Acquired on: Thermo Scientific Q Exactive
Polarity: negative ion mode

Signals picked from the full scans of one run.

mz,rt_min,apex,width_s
128.035,15.42,2.9e5,12
158.082,15.42,2.8e5,3
293.176,15.42,2.6e5,3
185.082,15.42,2.6e5,17
199.098,15.42,2.4e5,10
159.066,15.42,2.3e5,12
172.098,15.42,2.3e5,3
144.067,15.42,2.3e5,3
140.963,15.42,2.0e5,12
171.066,15.42,1.9e5,6
130.051,15.42,1.8e5,3
173.082,15.42,1.7e5,3
187.097,15.42,1.4e5,10
165.019,15.42,1.3e5,24
224.166,15.42,1.2e5,3
145.087,15.42,1.2e5,9
242.176,15.42,1.2e5,3
213.150,15.42,1.1e5,7
297.243,15.42,1.1e5,13
186.113,15.42,1.0e5,4
159.103,15.42,8.5e4,18
173.118,15.42,8.3e4,4
243.124,15.42,7.8e4,9
221.155,15.42,7.4e4,3
127.077,15.42,7.0e4,14
201.113,15.42,6.0e4,7
142.051,15.42,5.9e4,11
239.129,15.42,5.7e4,4
215.051,15.42,5.3e4,9
255.197,15.42,5.3e4,6
187.061,15.42,5.3e4,80
213.113,15.42,4.8e4,4
241.108,15.42,4.8e4,7
217.108,15.42,4.5e4,9
127.015,15.42,4.4e4,8
215.165,15.42,4.3e4,4
201.150,15.42,4.2e4,7
257.139,15.42,4.2e4,10
162.020,15.42,4.1e4,4
187.134,15.42,4.0e4,8
299.259,15.42,3.9e4,7
147.066,15.42,3.9e4,9
155.108,15.42,3.9e4,3
156.067,15.42,3.7e4,7
225.113,15.42,3.6e4,9
227.129,15.42,3.5e4,7
166.087,15.42,3.4e4,10
305.023,15.42,3.4e4,11
154.087,15.42,3.3e4,14
189.077,15.42,3.3e4,37
105.046,15.42,3.1e4,14
170.082,15.42,3.0e4,20
141.092,15.42,2.9e4,8
153.092,15.42,2.8e4,14
175.061,15.43,7.7e4,22
299.006,15.43,3.1e4,16
213.015,15.45,5.7e4,372
74.024,15.46,2.7e5,24
99.047,15.46,1.4e5,7
184.098,15.46,1.3e5,9
129.077,15.46,1.2e5,6
269.212,15.46,1.1e5,11
164.072,15.46,8.8e4,21
299.202,15.46,7.4e4,23
87.020,15.46,5.7e4,24
352.213,15.46,5.7e4,7
122.061,15.46,4.6e4,23
364.961,15.46,4.5e4,14
219.087,15.46,4.2e4,29
120.987,15.46,4.1e4,46
136.077,15.46,3.6e4,6
168.103,15.46,3.3e4,6
303.145,15.46,3.2e4,19
168.067,15.46,2.9e4,21
127.997,15.47,7.3e4,24
136.863,15.47,3.1e4,5
143.092,15.47,3.0e4,10
109.041,15.49,3.0e5,19
123.057,15.49,2.0e5,17
102.056,15.49,1.4e5,39
185.072,15.49,1.1e5,3
108.046,15.49,1.0e5,10
88.040,15.49,1.0e5,28
132.057,15.49,8.5e4,4
165.078,15.49,8.3e4,9
111.057,15.49,5.9e4,8
165.067,15.49,5.8e4,16
112.051,15.49,5.2e4,4
127.051,15.49,4.8e4,20
156.024,15.49,4.4e4,5
132.982,15.49,4.4e4,25
197.093,15.49,4.2e4,19
157.108,15.49,4.1e4,4
167.083,15.49,3.9e4,9
134.097,15.49,3.6e4,10
279.233,15.49,3.5e4,3
107.036,15.49,3.5e4,5
253.217,15.49,3.1e4,33
171.087,15.49,3.1e4,5
152.092,15.49,2.9e4,6
